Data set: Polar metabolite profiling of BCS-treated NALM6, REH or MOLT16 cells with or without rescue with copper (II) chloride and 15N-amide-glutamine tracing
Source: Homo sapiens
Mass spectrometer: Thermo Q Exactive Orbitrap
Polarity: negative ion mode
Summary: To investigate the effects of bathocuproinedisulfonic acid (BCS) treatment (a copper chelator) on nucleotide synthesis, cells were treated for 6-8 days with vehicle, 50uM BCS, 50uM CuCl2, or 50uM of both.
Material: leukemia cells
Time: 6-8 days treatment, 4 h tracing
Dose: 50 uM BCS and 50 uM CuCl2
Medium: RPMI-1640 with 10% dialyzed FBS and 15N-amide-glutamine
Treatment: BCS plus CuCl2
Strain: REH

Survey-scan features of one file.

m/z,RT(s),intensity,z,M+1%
305.025,498,2.0e5,-,-
323.062,500,4.8e5,1,25
449.075,500,3.8e5,-,-
239.005,500,2.3e5,-,-
89.025,500,2.2e6,-,-
355.053,500,2.0e6,1,12
316.991,500,1.7e6,1,9
349.040,500,1.3e6,-,-
329.073,500,1.2e6,-,-
195.052,500,8.7e5,-,-
162.042,500,7.2e5,-,-
245.044,500,6.4e5,-,-
376.051,500,4.8e5,-,-
105.009,500,4.6e5,-,-
76.970,500,4.2e5,-,-
259.046,500,3.6e5,-,-
322.995,500,3.3e5,-,-
263.042,500,3.3e5,-,-
340.078,500,3.2e5,-,-
95.980,500,3.0e5,-,-
331.049,500,2.9e5,-,-
293.177,500,2.7e5,-,-
377.035,500,2.5e5,-,-
174.014,500,2.5e5,-,-
383.065,500,2.2e5,-,-
116.037,500,2.1e5,-,-
395.045,500,2.0e5,-,-
243.052,500,2.0e5,-,-
315.035,500,1.9e5,-,-
352.070,500,1.9e5,-,-
381.079,500,1.8e5,-,-
562.065,500,1.8e5,-,-
263.065,500,1.7e5,-,-
293.050,501,4.8e5,-,-
664.119,501,2.5e5,1,35
351.055,501,2.5e5,-,-
259.058,501,2.0e5,-,-
366.971,501,1.8e5,-,-
88.041,501,2.8e6,-,-
143.000,501,2.0e6,-,-
117.021,501,1.5e6,-,-
276.988,501,1.2e6,1,11
321.045,501,1.0e6,-,-
118.053,501,9.5e5,-,-
124.000,501,7.4e5,-,-
291.084,501,6.6e5,1,15
255.234,501,5.5e5,1,21
277.057,501,5.3e5,-,-
335.017,501,5.1e5,-,-
274.001,501,4.2e5,-,-
106.997,501,4.1e5,-,-
380.053,501,4.0e5,-,-
231.033,501,4.0e5,-,-
185.988,501,3.9e5,-,-
98.025,501,3.6e5,-,-
354.069,501,3.4e5,-,-
426.955,501,3.3e5,-,-
242.177,501,2.6e5,-,-
326.074,501,2.5e5,-,-
273.073,501,2.4e5,-,-
283.265,501,2.2e5,-,-
234.063,501,2.2e5,-,-
72.993,501,2.2e5,-,-
395.176,501,1.8e5,-,-
335.071,501,1.7e5,-,-
350.976,503,1.3e6,-,-
273.977,503,1.1e6,-,-
299.063,503,1.1e6,-,-
275.980,503,9.2e5,-,-
303.975,503,8.7e5,-,-
261.981,503,6.4e5,-,-
271.068,503,6.2e5,-,-
228.014,503,4.1e5,-,-
232.974,503,4.0e5,-,-
242.983,503,3.6e5,-,-
162.971,503,3.5e5,-,-
416.948,503,2.8e5,-,-
291.975,503,1.9e5,-,-
315.057,504,1.8e5,-,-
101.025,504,2.3e6,-,-
341.975,504,2.2e6,1,18
311.063,504,1.8e6,-,-
208.987,504,1.4e6,-,-
158.995,504,1.4e6,-,-
111.010,504,1.2e6,-,-
343.052,504,9.7e5,-,-
323.043,504,7.7e5,-,-
128.001,504,7.0e5,-,-
305.016,504,6.2e5,-,-
226.014,504,6.1e5,-,-
229.977,504,5.4e5,-,-
319.031,504,5.3e5,-,-
357.058,504,4.7e5,-,-
350.054,504,4.1e5,-,-
197.809,504,3.8e5,-,-
323.027,504,3.2e5,-,-
249.062,504,2.4e5,-,-
349.058,504,1.8e5,-,-
333.064,504,1.7e5,-,-
304.037,504,1.6e5,-,-
263.058,506,2.7e6,-,-
147.021,506,2.2e6,-,-
83.014,506,9.4e5,-,-
100.041,506,7.0e5,-,-
161.027,506,6.1e5,-,-
247.027,506,5.3e5,-,-
262.062,506,5.2e5,-,-
72.993,506,3.9e5,-,-
118.016,509,5.7e5,-,-
212.076,509,4.7e5,-,-
279.037,509,2.6e5,-,-
311.052,509,2.6e5,-,-
255.063,509,1.8e5,-,-
288.041,510,1.8e6,-,-
128.037,510,1.2e6,-,-
175.026,510,1.1e6,-,-
362.054,510,1.1e6,-,-
112.990,510,6.9e5,-,-
189.022,510,5.7e5,-,-
286.058,510,4.1e5,-,-
391.054,510,3.3e5,-,-
102.020,510,3.2e5,-,-
331.029,510,3.2e5,-,-
245.972,510,2.9e5,-,-
367.016,510,2.8e5,-,-
431.078,510,2.6e5,-,-
318.052,510,2.2e5,-,-
405.069,510,2.1e5,-,-
347.062,510,2.1e5,-,-
88.012,510,2.0e5,-,-
297.007,510,2.0e5,-,-
279.060,510,1.7e5,-,-
249.026,511,1.0e6,-,-
235.047,511,8.6e5,-,-
277.057,511,7.2e5,-,-
316.037,512,1.2e6,-,-
344.043,512,8.2e5,-,-
358.040,512,5.5e5,-,-
389.054,512,5.5e5,-,-
348.058,512,5.5e5,-,-
339.046,512,5.4e5,-,-
333.028,512,5.1e5,-,-
408.048,512,4.7e5,-,-
302.053,512,4.6e5,-,-
403.061,512,4.4e5,-,-
401.057,512,4.1e5,-,-
322.047,512,4.0e5,-,-
378.998,512,4.0e5,-,-
347.033,512,3.7e5,-,-
459.059,512,3.3e5,-,-
293.052,512,3.3e5,-,-
395.009,512,3.1e5,-,-
291.009,512,2.8e5,-,-
379.069,512,2.6e5,-,-
410.047,512,2.4e5,-,-
377.001,512,2.4e5,-,-
310.999,512,2.3e5,-,-
491.050,512,2.3e5,-,-
353.073,512,2.1e5,-,-
229.036,512,2.0e5,-,-
361.058,512,1.9e5,-,-
377.053,512,1.9e5,-,-
228.001,512,1.8e5,-,-
477.070,512,1.7e5,-,-
390.050,513,1.3e6,-,-
379.033,514,2.5e6,1,14
226.997,514,2.4e6,-,-
344.031,514,1.9e6,-,-
226.013,514,7.9e5,-,-
316.068,514,7.8e5,-,-
320.063,514,7.5e5,-,-
313.018,514,7.4e5,-,-
298.026,514,7.3e5,-,-
375.999,514,7.0e5,-,-
406.044,514,5.9e5,-,-
301.038,514,4.7e5,-,-
300.026,514,4.1e5,-,-
405.029,514,4.0e5,-,-
515.090,514,3.1e5,-,-
305.033,514,3.1e5,-,-
292.068,514,2.9e5,-,-
228.010,514,2.7e5,-,-
404.046,514,2.5e5,-,-
315.017,514,2.5e5,-,-
230.068,514,2.4e5,-,-
416.948,514,2.3e5,-,-
347.043,514,2.3e5,-,-
422.005,514,2.2e5,-,-
281.029,514,2.2e5,-,-
262.065,514,2.1e5,-,-
398.058,514,2.1e5,-,-
406.993,514,2.0e5,-,-
361.041,514,1.9e5,-,-
495.081,514,1.7e5,-,-
421.003,514,1.7e5,-,-
407.064,514,1.7e5,-,-
245.078,514,1.7e5,-,-
351.038,516,1.8e6,1,16
409.044,516,1.4e6,-,-
586.993,516,1.4e6,1,27
381.049,516,1.3e6,-,-
323.043,516,1.1e6,-,-
228.994,516,9.9e5,-,-
364.992,516,9.3e5,-,-
382.966,516,8.5e5,-,-
229.977,516,8.5e5,-,-
247.047,516,7.6e5,-,-
350.042,516,7.4e5,-,-
426.938,516,7.4e5,-,-
222.993,516,7.1e5,-,-
276.988,516,5.9e5,-,-
378.049,516,5.7e5,-,-
378.037,516,5.6e5,-,-
408.060,516,5.1e5,-,-
540.987,516,4.9e5,-,-
308.982,516,4.7e5,-,-
361.023,516,4.3e5,-,-
371.047,516,3.8e5,-,-
229.987,516,3.6e5,-,-
380.053,516,3.5e5,-,-
435.059,516,3.5e5,-,-
423.006,516,3.3e5,-,-
275.014,516,2.9e5,-,-
297.023,516,2.9e5,-,-
410.960,516,2.8e5,-,-
359.024,516,2.8e5,-,-
366.971,516,2.8e5,-,-
264.073,516,2.7e5,-,-
319.078,516,2.7e5,-,-
293.177,516,2.6e5,-,-
343.029,516,2.5e5,-,-
405.049,516,2.5e5,-,-
377.017,516,2.4e5,-,-
360.039,516,2.2e5,-,-
466.085,516,2.2e5,-,-
331.049,516,2.0e5,-,-
244.023,516,2.0e5,-,-
608.975,516,1.9e5,-,-
333.064,516,1.8e5,-,-
360.026,516,1.8e5,-,-
274.057,516,1.8e5,-,-
273.062,516,1.8e5,-,-
245.972,516,1.7e5,-,-
244.047,516,1.7e5,-,-
277.944,516,1.6e5,-,-
394.992,517,3.4e5,-,-
423.060,519,2.5e5,-,-
263.058,519,2.6e5,-,-
273.043,519,1.6e5,-,-
401.065,522,2.1e5,-,-
393.080,522,1.8e5,-,-
423.091,523,4.3e5,-,-
364.058,524,2.2e6,-,-
336.063,524,1.4e6,-,-
319.048,524,1.1e6,-,-
323.063,524,1.0e6,1,16
375.086,524,6.3e5,-,-
439.149,524,6.2e5,1,28
305.052,524,6.1e5,-,-
380.065,524,5.1e5,-,-
364.119,524,3.6e5,-,-
318.052,524,3.6e5,-,-
402.118,524,3.0e5,-,-
333.045,524,2.9e5,-,-
391.089,524,2.4e5,-,-
506.982,524,2.4e5,-,-
448.123,524,1.9e5,-,-
308.068,525,1.2e6,-,-
231.052,525,6.6e5,-,-
262.057,525,6.5e5,-,-
242.081,525,6.5e5,-,-
259.978,525,2.8e5,-,-
321.065,525,2.3e5,-,-
233.031,525,1.8e5,-,-
366.987,525,1.7e5,-,-
318.096,529,1.4e6,1,13
357.068,529,5.2e5,-,-
307.031,529,4.1e5,-,-
269.015,529,4.0e5,-,-
292.074,529,3.1e5,-,-
237.062,529,2.0e5,-,-
295.067,529,1.7e5,-,-
171.008,529,2.5e6,-,-
99.009,529,2.0e6,-,-
353.054,529,1.8e6,1,11
145.022,529,1.0e6,-,-
139.986,529,1.0e6,-,-
195.052,529,8.9e5,-,-
256.096,529,7.8e5,-,-
125.026,529,6.3e5,-,-
141.032,529,5.7e5,-,-
422.144,529,5.4e5,1,10
130.024,529,5.3e5,-,-
233.067,529,5.1e5,-,-
234.063,529,5.0e5,-,-
215.057,529,4.4e5,-,-
118.053,529,4.3e5,-,-
155.037,529,4.0e5,-,-
162.042,529,3.5e5,-,-
160.027,529,3.2e5,-,-
143.037,529,2.8e5,-,-
283.265,529,2.6e5,1,25
284.042,529,2.6e5,-,-
242.177,529,2.5e5,-,-
394.992,529,2.3e5,-,-
294.083,529,2.0e5,-,-
373.045,529,1.8e5,-,-
394.987,529,1.7e5,-,-
291.975,529,1.7e5,-,-
469.101,529,1.6e5,-,-
193.009,529,1.6e5,-,-
138.021,531,2.4e6,-,-
130.053,531,1.8e6,-,-
152.990,531,8.7e5,-,-
154.016,531,7.8e5,-,-
212.076,531,7.7e5,-,-
169.993,531,7.5e5,-,-
187.023,531,4.2e5,-,-
88.041,531,4.2e5,-,-
145.062,531,3.7e5,-,-
157.125,531,2.9e5,-,-
145.023,531,2.7e5,-,-
153.032,531,2.7e5,-,-
141.021,531,2.4e5,-,-
159.031,531,2.2e5,-,-
143.109,531,2.1e5,-,-
110.993,531,2.0e5,-,-
122.026,531,2.0e5,-,-
223.000,531,1.9e5,-,-
114.021,531,1.8e5,-,-
219.176,531,1.7e5,-,-
138.987,532,6.4e5,-,-
334.047,532,5.2e5,-,-
229.987,532,4.6e5,-,-
280.029,532,3.9e5,-,-
74.025,532,3.7e5,-,-
155.002,532,3.1e5,-,-
178.993,532,3.0e5,-,-
122.993,532,2.9e5,-,-
168.985,532,2.7e5,-,-
109.042,532,2.6e5,-,-
115.042,532,1.8e5,-,-
353.070,533,4.9e5,1,13
80.965,534,1.1e6,-,-
88.004,534,8.4e5,-,-
98.967,534,6.4e5,-,-
96.960,534,3.5e5,-,-
95.980,534,3.5e5,-,-
110.026,534,3.2e5,-,-
98.025,534,3.0e5,-,-
72.993,534,3.0e5,-,-
86.025,534,2.4e5,-,-
113.001,534,1.9e5,-,-
92.048,534,1.9e5,-,-
105.020,535,1.4e6,-,-
83.025,535,2.3e5,-,-
151.005,537,9.8e5,-,-
165.049,537,5.1e5,-,-
165.035,537,4.8e5,-,-
113.026,537,2.4e5,-,-
145.008,537,2.3e5,-,-
164.985,537,1.9e5,-,-
169.016,538,2.5e6,-,-
168.014,538,1.9e6,-,-
371.020,538,1.9e6,1,14
383.065,538,1.5e6,1,15
334.078,538,1.5e6,1,13
291.073,538,1.2e6,-,-
439.091,538,1.2e6,1,14
307.048,538,8.2e5,1,11
335.063,538,6.9e5,-,-
247.047,538,6.0e5,1,7
563.949,538,5.6e5,-,-
377.054,538,4.2e5,-,-
419.065,538,4.2e5,1,18
382.081,538,4.0e5,1,13
357.068,538,3.7e5,-,-
436.082,538,3.4e5,-,-
409.100,538,3.4e5,-,-
287.041,538,3.1e5,-,-
321.081,538,3.1e5,-,-
381.085,538,2.8e5,-,-
307.031,538,2.7e5,-,-
193.036,538,2.7e5,-,-
438.094,538,2.6e5,-,-
364.070,538,2.6e5,-,-
155.994,538,2.5e5,-,-
212.003,538,2.4e5,-,-
378.068,538,2.1e5,-,-
402.014,538,2.1e5,1,10
367.069,538,1.9e5,-,-
294.083,538,1.9e5,-,-
306.052,538,1.8e5,-,-
377.073,538,1.8e5,-,-
409.080,538,1.8e5,-,-
355.052,539,5.2e5,-,-
319.031,539,2.3e5,-,-
226.997,540,2.5e6,1,6
111.010,540,1.5e6,-,-
112.990,540,8.0e5,-,-
